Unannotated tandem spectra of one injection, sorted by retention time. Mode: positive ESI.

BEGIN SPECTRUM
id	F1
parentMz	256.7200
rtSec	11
Peak m/z,Relative intensity
232.0090,0.04
213.9608,0.07
198.0197,0.05
196.9686,0.05
196.0118,0.05
195.9611,0.23
193.9620,0.11
188.9594,0.06
185.9877,0.08
179.9788,0.07
177.9593,0.07
176.0029,0.05
175.9604,0.06
157.9949,0.06
141.0107,0.06
140.8431,0.10
140.0065,1.00
138.8466,0.05
118.0339,0.07
96.0271,0.05
82.8987,0.15
80.9039,0.16
END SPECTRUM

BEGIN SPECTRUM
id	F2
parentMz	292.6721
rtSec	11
Peak m/z,Relative intensity
275.0833,0.09
266.9259,0.06
258.0188,0.05
251.0172,0.34
250.0204,0.24
249.0221,0.49
246.9144,0.06
243.0137,0.08
230.9916,0.07
214.0092,0.05
213.9613,0.23
212.9674,0.09
211.9683,0.34
205.0457,0.10
198.0052,0.08
197.9331,0.12
196.0247,0.06
195.9593,0.44
194.9591,0.08
193.9634,1.00
177.9551,0.16
176.9626,0.11
176.0531,0.05
175.9564,0.43
175.0481,0.08
174.0403,0.25
167.9942,0.08
164.8529,0.13
157.9949,0.08
141.0090,0.05
140.0059,0.82
138.8439,0.08
118.0299,0.18
96.0301,0.08
82.9005,0.07
80.9036,0.13
END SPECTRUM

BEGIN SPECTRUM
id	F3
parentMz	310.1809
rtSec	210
Peak m/z,Relative intensity
294.1808,0.13
291.1542,0.13
270.1182,0.11
261.0444,0.10
248.1221,0.10
247.1808,0.22
246.2160,0.12
246.1829,1.00
228.0162,0.11
222.1026,0.11
208.0867,0.11
206.1464,0.23
205.1379,0.11
196.0639,0.10
190.1140,0.13
180.1262,0.11
178.1152,0.11
177.1345,0.13
176.1002,0.17
175.1189,0.12
164.0938,0.18
163.0905,0.25
162.0868,0.33
161.0775,0.13
160.9791,0.10
160.0623,0.10
151.0920,0.14
150.0830,0.34
147.0290,0.16
145.0590,0.12
136.0644,0.33
129.0580,0.13
123.0597,0.36
122.0484,0.11
103.0415,0.10
92.0460,0.13
END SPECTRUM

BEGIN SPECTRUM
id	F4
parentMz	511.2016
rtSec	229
Peak m/z,Relative intensity
511.2006,1.00
509.1701,0.13
480.1574,0.17
447.2495,0.10
446.9469,0.12
431.0045,0.13
429.2729,0.11
420.1866,0.10
419.7710,0.10
411.1691,0.11
390.9987,0.10
367.1071,0.10
365.0647,0.15
351.1507,0.12
339.9691,0.12
339.1706,0.10
331.6710,0.11
329.1525,0.11
299.0392,0.15
298.0328,0.11
276.1106,0.11
272.9848,0.11
269.0544,0.11
244.1661,0.11
243.1111,0.13
243.0832,0.11
242.1432,0.11
228.1456,0.15
220.1577,0.12
206.1444,0.14
191.0830,0.10
185.0798,0.12
181.9211,0.11
166.0813,0.15
149.0974,0.13
86.0582,0.14
END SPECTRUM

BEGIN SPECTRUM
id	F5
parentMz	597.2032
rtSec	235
Peak m/z,Relative intensity
597.2026,1.00
560.6138,0.18
551.2074,0.18
539.0570,0.17
513.3142,0.16
417.0833,0.16
390.2130,0.24
389.0908,0.15
376.1662,0.15
370.9832,0.17
320.9775,0.15
313.0882,0.17
312.1884,0.14
311.0935,0.18
291.0969,0.19
286.1225,0.17
278.1202,0.14
275.1664,0.28
234.1630,0.15
225.1141,0.16
221.1263,0.14
214.0827,0.19
203.0876,0.16
201.9899,0.16
201.0614,0.16
190.1515,0.22
183.0678,0.15
174.0022,0.14
169.0794,0.14
168.0289,0.16
157.0735,0.16
155.0347,0.15
144.0768,0.16
144.0558,0.34
126.0295,0.17
113.0596,0.17
END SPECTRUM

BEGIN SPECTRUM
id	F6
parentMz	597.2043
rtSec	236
Peak m/z,Relative intensity
597.2043,1.00
494.1807,0.14
479.1605,0.09
453.1455,0.11
440.1147,0.10
403.1710,0.09
397.2180,0.08
387.1915,0.09
386.2361,0.08
316.2441,0.09
310.0788,0.12
278.1177,0.24
275.1704,0.15
270.1348,0.09
266.1723,0.09
246.1475,0.09
245.0541,0.12
234.0535,0.08
232.0051,0.10
231.1762,0.13
214.1563,0.08
206.1416,0.08
201.9917,0.21
200.1363,0.20
197.0368,0.09
195.1050,0.10
190.9511,0.08
190.1565,0.10
174.0264,0.08
161.1256,0.09
158.0867,0.09
146.0137,0.09
144.0603,0.09
131.0737,0.08
121.0753,0.09
86.8754,0.08
END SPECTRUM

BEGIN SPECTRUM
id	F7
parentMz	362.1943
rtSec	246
Peak m/z,Relative intensity
362.1938,0.21
266.1017,0.16
254.1215,0.13
236.1924,0.17
235.1907,0.13
234.1809,0.59
233.1646,0.20
233.1597,0.17
232.1635,1.00
223.1790,0.13
222.1743,0.30
211.1145,0.15
199.1070,0.14
194.1808,0.13
185.0878,0.13
163.0947,0.13
162.0899,0.24
154.0450,0.24
151.0701,0.18
150.0811,0.26
148.0699,0.26
137.0884,0.14
137.0721,0.21
137.0372,0.23
136.0663,0.24
136.0319,0.39
133.0573,0.15
130.0370,0.15
123.0573,0.22
121.0906,0.17
105.0228,0.29
100.0624,0.14
98.9776,0.16
91.0423,0.28
80.0331,0.12
49.9600,0.12
END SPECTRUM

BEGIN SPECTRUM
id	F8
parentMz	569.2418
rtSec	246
Peak m/z,Relative intensity
569.2436,1.00
545.1938,0.09
512.9041,0.08
478.2034,0.09
451.2012,0.08
437.2292,0.08
396.7900,0.08
376.8718,0.10
375.7728,0.08
375.0372,0.09
352.1532,0.08
344.8317,0.08
321.1198,0.08
320.0982,0.08
319.1209,0.11
303.9957,0.08
296.1619,0.09
289.1092,0.12
287.0275,0.08
269.1064,0.10
255.0508,0.08
253.1812,0.09
237.0585,0.10
230.0983,0.08
226.1381,0.09
226.1172,0.09
223.0903,0.08
219.1264,0.10
219.0558,0.09
201.1177,0.09
193.1356,0.08
169.0973,0.09
162.0630,0.11
131.0577,0.12
128.1000,0.08
103.0415,0.09
END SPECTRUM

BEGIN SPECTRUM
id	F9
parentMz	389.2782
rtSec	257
Peak m/z,Relative intensity
389.2818,0.25
382.1272,0.09
345.2592,0.13
344.2571,0.40
302.1930,0.10
261.1987,0.13
261.1445,0.09
260.2393,0.11
260.1965,1.00
244.1041,0.09
243.1423,0.09
235.1772,0.10
217.0834,0.09
213.0399,0.09
197.0871,0.18
176.0543,0.10
175.1087,0.09
171.1199,0.10
170.9795,0.12
170.0735,0.10
167.9491,0.09
164.0993,0.14
161.0845,0.09
155.1065,0.11
155.0669,0.10
145.0952,0.11
140.0418,0.11
135.0548,0.09
131.0784,0.10
123.0660,0.16
116.0525,0.13
107.0351,0.09
97.0743,0.09
91.0475,0.08
85.0674,0.10
84.0688,0.17
END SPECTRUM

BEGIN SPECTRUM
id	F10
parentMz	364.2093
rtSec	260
Peak m/z,Relative intensity
364.2116,0.43
309.2345,0.04
271.1388,0.04
266.0964,0.06
251.1957,0.05
250.1445,0.06
247.1884,0.05
236.1627,0.04
235.1823,0.21
234.1801,1.00
190.1196,0.05
178.1154,0.11
163.0671,0.05
159.0680,0.04
151.0848,0.04
137.0465,0.04
136.0662,0.17
125.0849,0.04
123.0583,0.12
119.0733,0.04
113.0152,0.04
108.0349,0.06
101.0473,0.05
95.0710,0.04
95.0022,0.05
93.0541,0.04
85.0138,0.11
END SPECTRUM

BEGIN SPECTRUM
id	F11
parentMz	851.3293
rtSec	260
Peak m/z,Relative intensity
851.3295,1.00
807.9946,0.20
795.3210,0.12
794.3683,0.13
717.1448,0.11
668.0406,0.12
648.0978,0.11
643.1228,0.11
628.0686,0.13
627.7448,0.14
616.0115,0.11
605.2639,0.12
479.2301,0.13
461.2044,0.11
457.2045,0.17
455.1369,0.12
439.2186,0.12
436.2366,0.14
435.1288,0.13
430.0764,0.12
422.1447,0.11
399.1378,0.13
391.0301,0.13
387.9975,0.17
387.2578,0.13
387.1757,0.11
383.2157,0.13
378.1543,0.12
365.1881,0.20
364.1954,0.17
347.1984,0.12
327.2042,0.13
326.9526,0.14
269.0935,0.14
148.0627,0.12
144.0529,0.13
END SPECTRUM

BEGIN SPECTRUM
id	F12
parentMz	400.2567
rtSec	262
Peak m/z,Relative intensity
400.2581,1.00
398.2846,0.12
373.2572,0.12
355.2405,0.17
354.2506,0.22
338.2927,0.13
327.2354,0.11
301.9822,0.12
298.1977,0.12
271.1730,0.16
257.2017,0.14
257.1060,0.11
254.1457,0.32
231.1117,0.14
228.1699,0.16
218.1752,0.17
216.1672,0.32
199.1296,0.13
181.0775,0.19
176.1387,0.12
172.0756,0.13
171.0757,0.14
156.0885,0.12
146.0872,0.21
139.0651,0.12
137.0303,0.11
135.0732,0.13
129.0616,0.13
119.0705,0.12
117.0614,0.13
116.0535,0.12
95.0729,0.16
93.0599,0.11
91.0418,0.11
83.0492,0.14
60.9251,0.12
END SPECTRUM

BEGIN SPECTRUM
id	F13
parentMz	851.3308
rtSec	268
Peak m/z,Relative intensity
851.3340,1.00
849.4058,0.04
846.5695,0.04
807.9981,0.09
708.9183,0.03
671.2616,0.04
630.9971,0.04
612.3323,0.04
503.2003,0.03
497.0699,0.04
493.1908,0.04
460.9830,0.04
425.0254,0.03
424.2267,0.04
423.2269,0.04
423.1628,0.04
379.1140,0.04
378.1509,0.04
374.1029,0.04
362.0897,0.03
356.1847,0.04
349.1833,0.04
287.1728,0.03
274.1194,0.04
273.2216,0.04
273.1461,0.03
273.1066,0.04
270.0894,0.03
265.0817,0.03
249.1146,0.04
247.1262,0.04
225.1322,0.04
201.0363,0.04
164.9153,0.03
131.0739,0.04
86.0842,0.03
END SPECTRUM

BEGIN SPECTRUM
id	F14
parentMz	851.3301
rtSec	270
Peak m/z,Relative intensity
851.3293,1.00
808.0061,0.07
805.8956,0.06
776.2953,0.07
639.8859,0.06
625.2377,0.06
508.1259,0.06
501.1242,0.07
496.2324,0.06
480.1752,0.06
474.1699,0.06
471.1706,0.07
455.0058,0.06
441.1791,0.06
433.2113,0.06
431.2442,0.07
430.2102,0.07
421.1884,0.06
416.1503,0.06
407.2287,0.08
404.9334,0.06
394.8526,0.05
366.1368,0.06
356.3177,0.07
355.0693,0.07
352.2171,0.06
338.2562,0.06
336.2484,0.06
295.1334,0.06
284.1120,0.07
278.1493,0.09
248.1146,0.06
244.1228,0.07
241.1316,0.07
221.1500,0.07
99.0291,0.06
END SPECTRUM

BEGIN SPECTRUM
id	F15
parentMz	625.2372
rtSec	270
Peak m/z,Relative intensity
625.2377,1.00
522.2112,0.23
478.3170,0.12
476.0417,0.12
463.9923,0.14
417.2135,0.11
415.2181,0.17
398.1895,0.16
377.0035,0.14
374.8721,0.13
360.2158,0.12
351.2202,0.13
348.1883,0.12
340.1600,0.11
338.0990,0.12
337.0980,0.12
312.1043,0.12
302.1619,0.16
297.1620,0.12
297.0969,0.12
295.0207,0.12
286.2000,0.13
265.0686,0.14
252.1419,0.12
251.9431,0.13
236.0132,0.14
228.1654,0.12
223.0698,0.12
199.0820,0.12
190.1527,0.13
170.0658,0.12
130.0569,0.12
119.0539,0.13
104.0959,0.12
87.9853,0.12
80.9411,0.11
END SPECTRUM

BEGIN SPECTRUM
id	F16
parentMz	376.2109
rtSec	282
Peak m/z,Relative intensity
376.2110,1.00
358.1989,0.08
332.2196,0.05
330.2008,0.11
288.1504,0.05
287.2232,0.09
286.2105,0.09
278.0995,0.05
264.1526,0.06
261.1971,0.07
260.1961,0.07
253.0803,0.07
252.0811,0.18
250.1366,0.13
209.0930,0.09
208.0907,0.08
204.0257,0.08
195.0787,0.13
194.0742,0.13
192.1315,0.05
187.0649,0.05
179.1566,0.06
173.0601,0.07
170.9925,0.05
162.0834,0.05
157.0985,0.06
139.0548,0.05
136.0659,0.32
129.0581,0.06
123.0569,0.08
121.0557,0.06
119.0951,0.05
107.0721,0.05
95.0381,0.06
94.0502,0.05
79.0420,0.06
END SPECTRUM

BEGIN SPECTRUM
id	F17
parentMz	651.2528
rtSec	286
Peak m/z,Relative intensity
651.2511,1.00
608.2604,0.04
607.2603,0.08
605.2490,0.04
578.2070,0.04
549.2169,0.04
548.2321,0.04
441.2464,0.06
337.1005,0.05
330.2104,0.04
329.2216,0.06
320.1619,0.05
318.0251,0.04
311.1254,0.05
298.1757,0.05
296.2000,0.05
290.0467,0.03
289.0522,0.05
285.2324,0.06
269.2097,0.03
253.0962,0.03
244.2015,0.04
211.0686,0.05
211.0282,0.04
205.0643,0.04
201.9973,0.04
188.0206,0.04
147.0848,0.04
145.0462,0.04
144.0565,0.04
135.1080,0.03
108.0722,0.04
107.0392,0.04
106.0624,0.04
84.0688,0.04
77.1043,0.03
END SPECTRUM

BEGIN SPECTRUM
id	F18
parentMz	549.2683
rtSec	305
Peak m/z,Relative intensity
549.2681,1.00
517.2088,0.12
510.4993,0.12
479.0305,0.12
391.1918,0.11
390.1663,0.12
378.1625,0.11
359.1325,0.13
351.2107,0.12
350.1981,0.11
349.2316,0.14
321.1524,0.16
287.1526,0.12
287.1258,0.11
285.1414,0.11
275.0714,0.12
274.1786,0.12
248.1554,0.12
243.0788,0.12
229.0686,0.12
227.1231,0.15
215.1168,0.12
213.1474,0.11
213.1068,0.11
197.1179,0.12
189.1180,0.12
189.0414,0.14
183.0707,0.14
168.0576,0.14
161.0728,0.16
145.0641,0.11
139.0250,0.15
132.0978,0.11
127.0246,0.12
117.0581,0.13
106.9981,0.12
END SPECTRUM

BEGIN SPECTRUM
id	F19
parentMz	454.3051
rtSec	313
Peak m/z,Relative intensity
454.3047,1.00
412.2503,0.13
380.1738,0.17
355.1822,0.52
354.2607,0.13
331.1754,0.15
325.2316,0.14
323.2109,0.15
301.1227,0.13
279.0849,0.13
272.2282,0.13
270.2157,0.34
248.1584,0.19
241.0729,0.16
241.0328,0.13
215.1195,0.14
214.1161,0.16
207.9351,0.13
201.0502,0.14
194.1067,0.14
191.0556,0.15
190.0457,0.18
179.0582,0.13
177.1057,0.14
177.0395,0.13
160.0676,0.15
148.0652,0.14
146.0902,0.14
145.8913,0.14
138.1193,0.14
137.1258,0.13
130.0746,0.13
107.0721,0.14
107.0371,0.13
90.9072,0.13
84.9442,0.14
END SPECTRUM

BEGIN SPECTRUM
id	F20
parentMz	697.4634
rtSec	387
Peak m/z,Relative intensity
421.2310,0.04
409.2375,0.09
407.2332,0.08
406.2623,0.09
405.2604,0.42
404.2478,0.06
403.2422,0.24
402.2297,0.05
389.2614,0.09
388.2514,0.29
387.2494,1.00
385.1881,0.04
371.2122,0.04
366.2646,0.04
317.2085,0.19
316.1943,0.28
315.1911,0.97
274.1452,0.04
273.1425,0.09
259.1252,0.09
153.0447,0.05
END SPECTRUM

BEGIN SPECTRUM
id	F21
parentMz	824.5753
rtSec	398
Peak m/z,Relative intensity
565.3719,0.04
506.3431,0.05
505.3438,0.31
504.3392,1.00
503.9841,0.04
503.7497,0.06
497.2194,0.05
491.3019,0.04
479.2686,0.06
477.3154,0.04
469.1912,0.04
446.2661,0.10
445.2657,0.27
425.1965,0.04
421.1975,0.04
411.0316,0.05
369.2351,0.07
363.2093,0.05
355.2297,0.04
349.6803,0.05
327.2290,0.04
313.2812,0.05
301.1152,0.04
296.2745,0.05
238.1185,0.05
167.0817,0.05
104.0933,0.30
86.0803,0.07
END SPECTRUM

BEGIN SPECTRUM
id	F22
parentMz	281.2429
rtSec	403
Peak m/z,Relative intensity
216.9631,0.15
201.0360,0.14
185.0933,0.13
175.0848,0.17
172.9502,0.13
172.0676,0.14
171.1223,0.19
167.0238,0.15
157.0535,0.16
155.0049,0.14
151.0173,0.13
150.0209,0.25
149.0135,1.00
141.0456,0.13
132.0748,0.15
128.0526,0.15
127.0357,0.15
125.0871,0.14
122.0902,0.12
121.0884,0.17
121.0163,0.21
119.0711,0.13
116.0406,0.15
108.0431,0.12
107.0765,0.16
106.0520,0.14
105.0561,0.18
105.0308,0.16
103.0456,0.15
97.0135,0.14
96.0719,0.17
95.0730,0.12
95.0384,0.12
94.0244,0.16
82.0232,0.13
79.0401,0.24
END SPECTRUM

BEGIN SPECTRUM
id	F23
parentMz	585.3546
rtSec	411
Peak m/z,Relative intensity
483.2597,0.04
328.1328,0.04
327.1469,0.04
312.1642,0.12
311.1586,0.74
310.8378,0.07
299.1885,0.07
299.1481,0.07
298.1820,0.25
297.2371,0.07
297.1799,1.00
295.1231,0.05
248.1333,0.05
245.0430,0.04
219.1326,0.04
196.1171,0.05
183.1029,0.05
179.0795,0.05
178.0779,0.04
170.0968,0.04
167.0759,0.04
164.0763,0.04
163.0746,0.05
143.0775,0.05
124.9939,0.04
105.0574,0.04
END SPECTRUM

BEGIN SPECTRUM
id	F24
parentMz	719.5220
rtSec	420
Peak m/z,Relative intensity
375.2476,0.08
372.2574,0.20
371.2538,1.00
370.2429,0.05
369.2377,0.14
353.2424,0.08
END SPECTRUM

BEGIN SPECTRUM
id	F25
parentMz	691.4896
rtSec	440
Peak m/z,Relative intensity
658.4268,0.05
561.1693,0.05
532.3727,0.07
511.4022,0.07
510.3838,0.05
473.3054,0.09
453.2622,0.06
384.2630,0.05
383.2546,0.06
379.2249,0.09
372.2171,0.05
359.2499,0.07
358.2435,0.38
357.3070,0.05
357.2372,1.00
357.1487,0.04
299.1252,0.05
266.1473,0.04
184.0652,0.09
174.1235,0.04
159.1057,0.04
104.0952,0.12
END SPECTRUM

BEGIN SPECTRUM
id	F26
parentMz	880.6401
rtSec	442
Peak m/z,Relative intensity
769.3570,0.06
604.3400,0.05
566.3516,0.05
565.2830,0.06
555.4062,0.05
548.3612,0.05
545.3658,0.10
536.4433,0.05
534.3767,0.08
533.4686,0.07
533.3801,0.43
532.9774,0.05
532.3731,1.00
509.2105,0.05
479.2170,0.05
473.2987,0.23
471.9127,0.05
468.2838,0.07
455.0860,0.06
431.4834,0.05
372.0905,0.05
369.1706,0.06
341.1908,0.06
293.1592,0.07
253.1212,0.05
249.0327,0.05
240.1108,0.08
220.1400,0.05
215.7906,0.05
179.1033,0.06
173.1202,0.05
133.0568,0.06
105.0961,0.08
104.0929,0.14
86.0804,0.06
57.0257,0.05
END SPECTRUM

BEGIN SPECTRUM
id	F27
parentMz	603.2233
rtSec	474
Peak m/z,Relative intensity
603.2214,0.39
601.3436,0.22
547.2297,0.15
545.2141,0.22
529.2186,0.20
529.1827,0.15
527.2079,1.00
526.9149,0.19
516.2601,0.16
501.2210,0.15
500.2243,0.17
499.2115,0.23
498.1951,0.53
482.2074,0.20
455.2224,0.16
446.2208,0.15
444.2368,0.14
403.2771,0.21
385.2592,0.27
375.2221,0.16
363.2823,0.14
331.2661,0.14
325.2036,0.23
318.8979,0.14
289.1335,0.14
289.0996,0.15
261.0515,0.14
251.1500,0.14
231.1766,0.17
226.0297,0.14
209.1497,0.15
197.1292,0.15
187.1385,0.16
141.0435,0.15
135.1103,0.18
124.9206,0.14
END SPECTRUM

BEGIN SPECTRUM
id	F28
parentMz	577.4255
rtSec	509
Peak m/z,Relative intensity
543.2607,0.14
519.2721,0.15
468.1808,0.15
431.3182,0.14
395.2833,0.13
371.0600,0.13
352.2730,0.16
350.2699,0.17
349.2690,1.00
342.9410,0.14
338.0881,0.15
332.8416,0.16
331.2541,0.29
293.2064,0.22
263.2561,0.14
263.0851,0.13
247.1198,0.13
228.1517,0.16
227.1679,0.13
214.1090,0.13
205.0130,0.16
185.0881,0.13
183.1029,0.13
181.1124,0.27
180.0785,0.15
179.1384,0.34
173.1308,0.18
173.0680,0.18
138.0585,0.13
135.0663,0.14
132.0809,0.18
126.0987,0.16
117.0645,0.13
105.0574,0.15
97.0606,0.16
87.9648,0.14
END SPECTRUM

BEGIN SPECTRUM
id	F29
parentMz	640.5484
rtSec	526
Peak m/z,Relative intensity
640.5511,1.00
551.3011,0.13
532.9320,0.12
499.2171,0.13
495.3884,0.13
486.1833,0.13
455.2855,0.15
445.2972,0.12
434.2671,0.13
420.2807,0.15
416.9903,0.13
397.2699,0.13
380.2954,0.13
368.1137,0.12
356.1490,0.12
310.1723,0.12
299.2114,0.14
298.2008,0.19
297.2012,0.37
295.9092,0.13
295.1881,0.13
267.2637,0.19
250.2516,0.15
195.1659,0.15
179.1141,0.14
177.1121,0.16
144.0935,0.14
123.1030,0.13
117.0580,0.13
114.0682,0.12
112.1105,0.12
111.1086,0.12
99.0687,0.14
99.0311,0.15
95.0730,0.32
85.0156,0.15
END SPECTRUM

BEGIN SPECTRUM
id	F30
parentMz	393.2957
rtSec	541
Peak m/z,Relative intensity
393.2944,0.06
353.2255,0.05
349.1836,0.06
334.1234,0.06
310.0326,0.09
295.1030,0.07
282.1289,0.07
265.1143,0.06
262.1287,0.07
204.1375,0.09
203.0965,0.06
191.0202,0.05
184.8839,0.06
177.1192,0.06
171.1149,0.11
171.0031,0.07
167.0309,0.08
156.0639,0.08
151.0191,0.06
150.1653,0.04
150.0181,0.09
149.0148,1.00
121.0171,0.16
86.0805,0.10
81.0092,0.05
END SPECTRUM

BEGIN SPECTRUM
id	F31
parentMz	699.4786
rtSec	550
Peak m/z,Relative intensity
696.5558,0.12
560.9153,0.13
554.3530,0.12
501.3379,0.13
498.2404,0.13
423.2292,0.12
390.2653,0.12
389.2644,0.47
369.8242,0.12
365.1120,0.14
361.3295,0.12
360.3236,0.35
355.2079,0.12
336.2338,0.14
336.1841,0.22
335.7820,0.12
335.1778,1.00
329.2068,0.12
321.2449,0.18
314.2713,0.13
311.2620,0.13
290.1753,0.16
285.1382,0.12
258.2964,0.18
245.1124,0.15
223.0897,0.18
221.1072,0.66
219.1738,0.13
219.1031,0.12
208.1387,0.17
205.0848,0.14
185.0718,0.15
175.1008,0.15
133.0729,0.13
99.0311,0.12
80.9357,0.14
END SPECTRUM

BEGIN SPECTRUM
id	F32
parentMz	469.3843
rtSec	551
Peak m/z,Relative intensity
469.3874,1.00
467.5254,0.09
466.5339,0.15
409.1767,0.07
390.2330,0.08
355.2268,0.06
350.9909,0.08
341.7899,0.08
326.1303,0.10
323.1016,0.09
303.1546,0.09
299.0223,0.06
298.9914,0.06
271.3126,0.10
266.1605,0.07
257.1094,0.08
254.8195,0.08
253.1215,0.06
248.1084,0.07
237.1109,0.07
229.0806,0.08
227.1231,0.09
214.0858,0.07
213.0400,0.08
191.0172,0.10
180.9787,0.08
176.0597,0.08
174.0895,0.08
169.0821,0.06
158.9529,0.11
158.0569,0.08
119.8579,0.06
105.0636,0.08
95.0749,0.07
95.0362,0.09
70.0192,0.09
END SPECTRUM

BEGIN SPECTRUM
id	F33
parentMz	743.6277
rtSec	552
Peak m/z,Relative intensity
743.6293,1.00
728.4650,0.16
725.3834,0.14
575.1380,0.15
519.2545,0.14
514.3830,0.16
481.6884,0.14
478.7453,0.14
470.1619,0.18
439.4860,0.15
425.7407,0.34
401.8237,0.18
387.2428,0.15
387.1803,0.16
381.3198,0.15
380.3163,0.21
374.7745,0.18
374.7315,0.23
372.8009,0.13
372.7363,0.31
371.1983,0.16
367.7759,0.17
366.8174,0.24
358.7614,0.17
338.1067,0.17
331.8779,0.19
307.9290,0.17
275.2562,0.17
257.2403,0.13
254.9625,0.16
254.8197,0.14
227.8698,0.18
168.0936,0.13
163.1331,0.14
97.0881,0.18
51.8942,0.22
END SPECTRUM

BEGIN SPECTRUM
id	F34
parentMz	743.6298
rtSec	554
Peak m/z,Relative intensity
743.6286,1.00
687.4318,0.09
622.1158,0.10
568.2700,0.10
522.9800,0.09
499.1953,0.09
481.3874,0.11
480.7770,0.09
476.3545,0.10
447.9358,0.10
439.3905,0.13
425.7431,0.09
422.7773,0.10
420.7878,0.14
389.2208,0.09
380.3849,0.09
380.3148,0.47
379.2459,0.12
369.7807,0.14
367.7809,0.12
365.7759,0.09
360.7521,0.10
353.3263,0.09
329.1783,0.09
321.3058,0.10
314.7793,0.15
314.7264,0.09
295.7077,0.09
291.2670,0.09
243.8467,0.10
211.8638,0.09
136.1151,0.08
132.9722,0.09
130.0674,0.09
116.0612,0.11
113.0704,0.12
END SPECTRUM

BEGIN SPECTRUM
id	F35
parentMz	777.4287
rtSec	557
Peak m/z,Relative intensity
775.5834,0.11
763.4695,0.11
759.6461,0.14
755.5317,0.11
732.4133,0.13
722.4521,0.12
721.4706,0.18
720.4741,0.42
719.5714,0.25
719.4688,1.00
704.7960,0.11
590.5566,0.12
583.5009,0.13
560.4261,0.12
483.3561,0.14
482.1768,0.11
446.6701,0.11
424.3986,0.13
416.2965,0.12
412.2546,0.12
399.8098,0.16
394.9279,0.13
394.2448,0.17
380.1555,0.11
354.8336,0.13
303.9928,0.15
301.2126,0.13
269.1232,0.16
256.8195,0.13
233.1544,0.13
223.1412,0.14
212.8312,0.15
202.9292,0.12
184.0619,0.11
154.1178,0.11
134.0609,0.13
END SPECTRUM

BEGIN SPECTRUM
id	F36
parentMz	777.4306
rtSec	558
Peak m/z,Relative intensity
777.4251,0.10
722.4362,0.10
720.4752,0.29
719.5413,0.09
719.4700,1.00
690.4839,0.08
677.4302,0.08
664.5063,0.10
606.9238,0.11
559.8851,0.10
519.2543,0.11
518.0682,0.08
480.1320,0.08
453.1127,0.08
442.8762,0.10
432.9345,0.10
412.2547,0.15
404.2140,0.10
402.7406,0.09
400.7206,0.11
383.2357,0.09
372.2636,0.09
371.7843,0.08
349.3134,0.10
349.2710,0.13
341.0224,0.08
340.1896,0.08
290.9582,0.09
256.8259,0.08
233.1696,0.10
214.8341,0.12
200.8531,0.10
193.0807,0.09
135.0803,0.10
96.0818,0.09
85.0158,0.12
END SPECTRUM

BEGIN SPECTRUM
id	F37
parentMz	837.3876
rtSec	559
Peak m/z,Relative intensity
834.5938,0.11
721.4972,0.12
720.6185,0.12
720.4702,0.58
719.4734,1.00
676.4269,0.12
655.5468,0.13
631.8613,0.11
607.2715,0.10
579.4075,0.11
556.4615,0.10
517.7470,0.10
504.0836,0.11
486.6658,0.10
474.2308,0.11
461.7773,0.11
460.2919,0.10
409.2251,0.13
374.7915,0.11
374.7569,0.12
372.7202,0.10
349.2651,0.13
337.1240,0.10
312.9338,0.13
307.1829,0.12
279.1084,0.12
270.1352,0.13
231.2037,0.12
230.1229,0.13
223.0878,0.11
198.8634,0.15
192.1399,0.15
184.0700,0.16
181.8221,0.16
175.1219,0.13
115.0627,0.13
END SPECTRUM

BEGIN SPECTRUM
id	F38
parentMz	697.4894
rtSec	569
Peak m/z,Relative intensity
697.4813,0.14
695.4221,0.11
655.4616,0.11
654.4487,0.15
592.3645,0.14
575.4811,0.11
574.5212,0.17
557.4728,0.10
556.4659,0.80
554.3671,0.10
553.3286,0.11
541.3837,0.11
527.3573,0.11
517.3533,0.10
453.3113,0.10
386.2574,0.11
351.2697,0.10
351.2217,0.11
350.2825,0.12
349.2721,1.00
348.2645,0.12
334.1812,0.10
319.6827,0.11
304.9709,0.11
274.1094,0.10
239.2277,0.10
221.1057,0.10
190.0129,0.10
167.1309,0.10
165.0735,0.11
164.0044,0.16
140.0230,0.10
138.1333,0.11
120.9574,0.12
80.9339,0.12
46.9403,0.10
END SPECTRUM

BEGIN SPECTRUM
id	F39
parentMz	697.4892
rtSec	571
Peak m/z,Relative intensity
697.4949,0.23
654.4467,0.22
557.4746,0.21
556.4669,0.37
538.4442,0.16
519.1548,0.15
517.3900,0.13
384.2444,0.15
375.2498,0.16
371.2557,0.15
369.1254,0.13
355.0810,0.13
350.2782,0.31
349.3395,0.13
349.2720,1.00
347.2500,0.26
335.1852,0.16
331.2590,0.15
321.1597,0.14
317.1609,0.13
313.2611,0.14
294.1987,0.14
286.7857,0.17
281.2703,0.13
227.1202,0.13
209.1095,0.14
201.1210,0.13
191.1410,0.16
189.1154,0.16
177.1032,0.14
161.0855,0.17
145.9875,0.12
139.1048,0.16
131.0740,0.13
120.9531,0.28
91.0419,0.14
END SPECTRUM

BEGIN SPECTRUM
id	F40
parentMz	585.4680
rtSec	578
Peak m/z,Relative intensity
585.4686,1.00
583.2952,0.14
552.3480,0.12
527.3536,0.12
524.4543,0.10
483.2169,0.08
441.2990,0.11
413.1678,0.10
389.2446,0.08
382.7615,0.09
355.2610,0.08
355.1973,0.11
343.2031,0.11
329.1533,0.08
313.1769,0.09
309.1653,0.12
305.2005,0.11
293.1906,0.09
279.1585,0.08
266.9853,0.09
265.1662,0.09
256.8166,0.09
229.1591,0.09
221.1268,0.09
203.1362,0.11
201.1239,0.11
196.0145,0.10
191.1357,0.09
190.0105,0.08
189.8954,0.12
184.0864,0.08
183.0978,0.08
181.0592,0.08
153.0611,0.08
151.0007,0.09
107.0744,0.08
END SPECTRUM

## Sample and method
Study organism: Porites
MS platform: maXis
Sample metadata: method: maXis QTOF
Project: Coral Interface Metabolomics
MassIVE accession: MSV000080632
